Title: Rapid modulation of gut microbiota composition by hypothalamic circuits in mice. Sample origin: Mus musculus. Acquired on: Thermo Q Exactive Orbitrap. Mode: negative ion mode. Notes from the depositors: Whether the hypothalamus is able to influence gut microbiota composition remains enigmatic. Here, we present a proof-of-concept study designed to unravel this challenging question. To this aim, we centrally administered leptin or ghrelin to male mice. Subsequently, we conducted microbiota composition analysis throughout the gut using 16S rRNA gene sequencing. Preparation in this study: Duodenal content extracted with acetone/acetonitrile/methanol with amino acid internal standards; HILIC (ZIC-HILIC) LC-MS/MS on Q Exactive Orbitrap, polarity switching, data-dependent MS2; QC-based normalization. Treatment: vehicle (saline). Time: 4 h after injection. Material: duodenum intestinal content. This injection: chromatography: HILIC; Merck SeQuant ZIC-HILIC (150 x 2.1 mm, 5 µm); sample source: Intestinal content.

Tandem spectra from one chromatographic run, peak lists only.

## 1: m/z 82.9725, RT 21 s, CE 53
• 51.6685 → 867
• 52.9319 → 765
• 59.4083 → 820
• 62.6711 → 999
• 74.5781 → 880

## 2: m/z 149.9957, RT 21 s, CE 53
• 54.6835 → 788
• 56.2647 → 783
• 91.9908 → 999
• 146.5967 → 758

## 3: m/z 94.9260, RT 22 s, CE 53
• 53.4805 → 336
• 54.9727 → 376
• 55.0766 → 360
• 94.9260 → 999

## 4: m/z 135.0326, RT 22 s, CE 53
• 54.0165 → 140
• 65.0145 → 285
• 90.0748 → 204
• 92.0264 → 583
• 99.9268 → 999
• 135.0326 → 421

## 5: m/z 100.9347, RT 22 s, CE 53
• 54.8165 → 580
• 57.3171 → 517
• 77.7299 → 610
• 78.4998 → 549
• 91.9915 → 999
• 96.2636 → 632

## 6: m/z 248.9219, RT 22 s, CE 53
• 61.9883 → 282
• 87.9074 → 261
• 87.9249 → 234
• 91.9897 → 508
• 91.9950 → 253
• 99.9273 → 999

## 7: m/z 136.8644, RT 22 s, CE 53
• 57.9337 → 149
• 65.9989 → 214
• 69.0522 → 165
• 91.9903 → 279
• 99.9270 → 290
• 136.8645 → 999

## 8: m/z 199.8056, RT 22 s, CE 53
• 61.9885 → 999
• 66.9092 → 695
• 91.9885 → 807
• 91.9939 → 864
• 164.8376 → 883

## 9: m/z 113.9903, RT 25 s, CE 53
• 61.9199 → 426
• 68.0146 → 603
• 68.9961 → 999
• 69.9996 → 645
• 92.0471 → 498
• 100.8672 → 547

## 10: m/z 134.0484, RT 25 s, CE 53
• 53.4054 → 255
• 55.5553 → 255
• 81.8092 → 324
• 83.7258 → 301
• 90.0102 → 330
• 103.4437 → 346
• 134.0489 → 999

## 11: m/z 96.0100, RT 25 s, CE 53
• 50.0036 → 590
• 68.0142 → 999
• 91.9899 → 308
• 96.0103 → 270

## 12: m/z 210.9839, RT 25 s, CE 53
• 59.3458 → 591
• 84.8044 → 696
• 91.9911 → 999
• 168.3534 → 789
• 177.9342 → 673

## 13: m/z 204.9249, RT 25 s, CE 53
• 61.9884 → 999
• 91.9899 → 258
• 109.9412 → 89
• 182.1371 → 96

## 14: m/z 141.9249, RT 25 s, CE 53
• 91.9910 → 266
• 93.0330 → 212
• 99.9269 → 999
• 109.9356 → 260

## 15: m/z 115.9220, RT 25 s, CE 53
• 61.0466 → 808
• 64.9731 → 942
• 79.9895 → 987
• 91.9933 → 999

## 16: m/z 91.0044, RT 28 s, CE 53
• 55.8714 → 780
• 59.7933 → 836
• 60.1613 → 890
• 67.2119 → 999
• 77.3053 → 902
• 86.5199 → 796
• 87.5576 → 966
• 87.8216 → 795

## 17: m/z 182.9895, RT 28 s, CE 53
• 68.9959 → 999
• 112.9871 → 267

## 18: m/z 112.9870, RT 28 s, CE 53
• 68.9959 → 999
• 112.9872 → 30

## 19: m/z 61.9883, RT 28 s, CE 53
• 61.9884 → 999

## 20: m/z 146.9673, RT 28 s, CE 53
• 61.9884 → 999

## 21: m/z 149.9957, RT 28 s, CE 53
• 86.0934 → 189
• 91.9891 → 324
• 91.9942 → 344
• 106.0062 → 568
• 149.9956 → 999

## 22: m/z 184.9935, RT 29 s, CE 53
• 68.9958 → 999
• 84.9195 → 183
• 91.9900 → 467
• 114.9916 → 214
• 147.9221 → 186
• 168.2000 → 198

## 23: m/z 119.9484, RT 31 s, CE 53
• 61.9883 → 999

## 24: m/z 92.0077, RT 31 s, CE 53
• 61.8900 → 999
• 82.1522 → 999

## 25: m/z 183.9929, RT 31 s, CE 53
• 56.0576 → 25
• 68.9959 → 999
• 69.9993 → 484
• 84.0757 → 29
• 91.9928 → 43
• 112.9874 → 92
• 113.9903 → 228

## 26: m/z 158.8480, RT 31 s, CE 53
• 75.0537 → 930
• 82.0040 → 833
• 98.1244 → 915
• 150.8809 → 937
• 155.0581 → 999

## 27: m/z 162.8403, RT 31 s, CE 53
• 52.7806 → 32
• 57.4440 → 27
• 58.1784 → 28
• 59.3202 → 27
• 59.3630 → 28
• 61.9884 → 999
• 89.6786 → 36
• 96.3931 → 34
• 109.0738 → 29
• 115.2606 → 32
• 128.6830 → 38
• 162.8404 → 295

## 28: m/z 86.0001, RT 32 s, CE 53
• 63.8841 → 49
• 66.4968 → 55
• 78.8128 → 60
• 86.0003 → 999

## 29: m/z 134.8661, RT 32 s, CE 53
• 65.0148 → 118
• 92.0264 → 163
• 99.9268 → 360
• 120.1336 → 74
• 134.8667 → 999

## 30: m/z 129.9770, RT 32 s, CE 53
• 61.9882 → 999
• 72.0129 → 180
• 73.0183 → 180
• 109.0964 → 172
